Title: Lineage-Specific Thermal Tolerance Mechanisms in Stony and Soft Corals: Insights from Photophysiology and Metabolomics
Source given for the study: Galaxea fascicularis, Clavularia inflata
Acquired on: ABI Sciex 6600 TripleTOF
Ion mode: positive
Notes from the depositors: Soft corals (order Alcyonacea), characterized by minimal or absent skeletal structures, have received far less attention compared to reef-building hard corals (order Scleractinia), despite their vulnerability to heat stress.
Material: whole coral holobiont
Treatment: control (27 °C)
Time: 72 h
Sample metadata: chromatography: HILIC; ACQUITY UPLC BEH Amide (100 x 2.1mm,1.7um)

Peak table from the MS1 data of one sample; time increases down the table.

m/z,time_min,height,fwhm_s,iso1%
676.464,1.99,1.4e6,3,-
629.224,1.99,1.3e6,6,-
808.579,1.99,1.2e6,9,-
562.431,2.01,1.0e7,7,38
198.098,2.01,3.0e6,7,-
421.117,2.01,2.5e6,14,-
292.129,2.01,2.5e6,9,-
421.354,2.01,2.4e6,7,-
781.593,2.01,2.1e6,33,-
333.159,2.01,1.8e6,7,-
723.419,2.01,1.5e6,9,-
139.087,2.01,1.1e6,24,-
191.129,2.01,1.0e6,13,-
261.088,2.01,1.0e6,5,-
96.044,2.02,1.3e7,9,-
458.177,2.02,4.5e6,9,-
530.494,2.02,3.7e6,5,39
389.352,2.02,3.7e6,3,-
728.568,2.02,2.5e6,4,-
152.082,2.02,1.5e6,64,-
168.066,2.03,1.5e7,10,-
767.469,2.03,9.1e6,7,45
586.371,2.03,7.0e6,6,28
772.572,2.03,6.2e6,13,-
277.227,2.03,4.6e6,4,-
398.326,2.03,4.4e6,3,-
745.488,2.03,4.3e6,6,38
845.607,2.03,3.1e6,12,-
529.224,2.03,2.8e6,6,50
162.077,2.03,2.7e6,67,-
416.280,2.03,2.6e6,4,-
184.046,2.03,2.2e6,5,-
308.172,2.03,1.8e6,9,-
452.214,2.03,1.8e6,14,-
196.169,2.03,1.8e6,3,-
658.246,2.03,1.7e6,16,-
127.039,2.03,1.7e6,7,-
862.571,2.03,1.5e6,11,-
614.255,2.03,1.4e6,9,-
644.230,2.03,1.2e6,3,-
98.060,2.04,5.2e6,10,-
357.132,2.04,3.9e6,5,-
568.381,2.04,2.1e6,4,-
97.029,2.04,1.9e6,9,-
176.035,2.04,1.8e6,16,-
418.295,2.04,1.7e6,4,-
203.103,2.04,1.5e6,11,-
544.340,2.04,1.3e6,3,-
81.034,2.04,1.3e6,5,-
110.097,2.04,1.1e6,5,-
674.268,2.04,1.0e6,6,-
290.269,2.05,1.5e7,22,22
696.541,2.05,1.4e7,4,40
534.400,2.05,6.4e6,5,36
714.552,2.05,2.1e6,3,-
723.319,2.05,1.7e6,57,-
110.060,2.05,1.6e6,9,-
411.358,2.05,1.6e6,7,-
507.356,2.05,1.5e6,4,-
512.187,2.05,1.3e6,11,-
262.253,2.05,1.0e6,3,-
556.382,2.06,1.3e7,4,29
472.192,2.06,5.7e6,27,-
534.488,2.06,4.5e6,4,37
516.478,2.06,3.1e6,5,-
438.368,2.06,1.7e6,5,-
495.351,2.06,1.6e6,10,-
1009.688,2.06,1.5e6,3,-
297.185,2.06,1.4e6,11,-
652.254,2.06,1.3e6,8,-
125.090,2.06,1.2e6,14,-
640.236,2.06,1.0e6,4,-
344.145,2.07,6.2e6,5,-
832.593,2.07,5.1e6,9,50
520.333,2.07,1.8e6,8,-
81.045,2.07,1.7e6,41,-
750.544,2.07,1.5e6,9,-
444.198,2.07,1.3e6,5,-
880.575,2.07,1.2e6,5,-
472.363,2.07,1.1e6,8,-
127.073,2.07,1.0e6,11,-
317.211,2.07,1.0e6,6,-
542.367,2.08,4.9e6,5,35
972.568,2.08,4.0e6,15,-
946.552,2.08,2.6e6,14,60
351.216,2.08,1.7e6,10,-
925.577,2.08,1.2e6,8,-
432.122,2.08,1.0e6,4,-
842.589,2.09,1.2e7,9,52
520.384,2.09,3.2e6,4,-
950.580,2.09,2.0e6,17,-
162.066,2.09,1.3e6,6,-
483.208,2.09,1.1e6,6,-
454.182,2.09,1.1e6,5,-
633.451,2.09,1.0e6,3,-
784.646,2.10,1.7e6,13,-
200.093,2.10,1.7e6,28,-
88.076,2.10,1.2e6,18,-
974.582,2.12,4.5e6,14,66
345.206,2.12,3.9e6,6,-
597.240,2.12,1.8e6,14,-
923.560,2.12,1.1e6,5,-
761.648,2.13,3.7e6,12,35
806.630,2.13,2.5e6,9,61
708.534,2.13,2.2e6,5,-
289.139,2.13,1.8e6,12,-
609.451,2.13,1.5e6,12,-
154.061,2.13,1.3e6,33,-
351.118,2.13,1.2e6,9,-
97.040,2.13,1.2e6,20,-
224.164,2.14,9.8e6,16,16
948.567,2.14,4.1e6,15,-
904.592,2.14,1.4e6,9,-
472.317,2.14,1.1e6,3,-
216.124,2.14,1.1e6,10,-
899.562,2.14,1.1e6,7,-
274.092,2.14,1.1e6,7,-
951.584,2.14,1.1e6,5,-
926.575,2.14,1.0e6,6,-
756.614,2.15,6.0e6,13,46
746.630,2.15,5.8e6,10,52
860.600,2.15,2.6e6,9,-
102.091,2.15,2.6e6,32,-
868.678,2.15,1.6e6,16,82
635.467,2.15,1.4e6,16,-
892.630,2.15,1.4e6,13,65
527.206,2.15,1.4e6,17,-
206.154,2.15,1.2e6,11,-
797.308,2.15,1.2e6,10,-
979.538,2.15,1.2e6,12,-
924.561,2.15,1.2e6,5,-
384.177,2.15,1.1e6,5,-
147.067,2.15,1.1e6,5,-
783.294,2.15,1.0e6,6,-
448.342,2.16,4.3e6,9,33
347.221,2.16,4.0e6,7,-
138.066,2.16,1.9e6,103,-
772.646,2.16,1.5e6,7,-
122.081,2.16,1.1e6,6,-
549.267,2.16,1.1e6,5,-
780.613,2.17,4.2e6,8,54
394.136,2.17,1.6e6,4,-
785.650,2.17,1.4e6,6,-
502.203,2.17,1.4e6,19,-
466.329,2.17,1.2e6,7,-
962.582,2.17,1.0e6,4,-
108.056,2.18,5.2e6,178,-
719.601,2.18,5.0e6,13,-
778.596,2.18,5.0e6,9,49
814.589,2.18,4.5e6,11,59
518.493,2.18,3.3e6,5,40
508.292,2.18,3.0e6,15,-
774.569,2.18,3.0e6,7,58
664.517,2.18,2.8e6,5,-
684.396,2.18,2.4e6,14,51
682.528,2.18,2.0e6,12,-
861.603,2.18,1.6e6,10,-
116.107,2.18,1.3e6,13,-
178.134,2.18,1.1e6,9,-
847.588,2.18,1.1e6,5,-
739.664,2.18,1.1e6,9,-
748.641,2.18,1.0e6,6,-
776.582,2.19,8.9e6,8,53
826.592,2.19,7.1e6,27,-
359.266,2.19,4.8e6,3,-
407.374,2.19,4.8e6,3,-
198.124,2.19,2.8e6,6,-
363.216,2.19,2.0e6,13,-
564.358,2.19,1.4e6,5,-
990.578,2.19,1.2e6,9,-
600.372,2.19,1.0e6,3,-
216.087,2.19,1.0e6,14,-
741.586,2.19,1.0e6,10,-
174.022,2.20,7.4e6,5,-
752.585,2.20,3.4e6,9,76
155.081,2.20,2.8e6,8,-
130.159,2.20,2.6e6,9,-
489.345,2.20,2.1e6,5,-
560.352,2.20,1.9e6,19,-
841.652,2.20,1.7e6,8,-
78.287,2.20,1.6e6,10,-
513.307,2.20,1.6e6,17,-
850.592,2.20,1.5e6,9,-
629.354,2.20,1.4e6,11,-
629.224,2.21,6.1e6,3,48
750.568,2.21,3.2e6,10,58
846.582,2.21,1.8e6,8,-
772.608,2.21,1.5e6,4,-
206.190,2.21,1.5e6,3,-
191.154,2.21,1.3e6,3,-
737.648,2.21,1.3e6,6,-
101.107,2.21,1.1e6,11,-
304.300,2.23,6.5e6,3,-
955.542,2.23,6.4e6,6,89
742.598,2.23,4.2e6,13,-
754.601,2.23,3.5e6,14,54
554.334,2.24,6.5e6,19,39
584.561,2.24,5.9e6,3,32
559.349,2.24,5.3e6,18,-
532.302,2.24,4.4e6,3,-
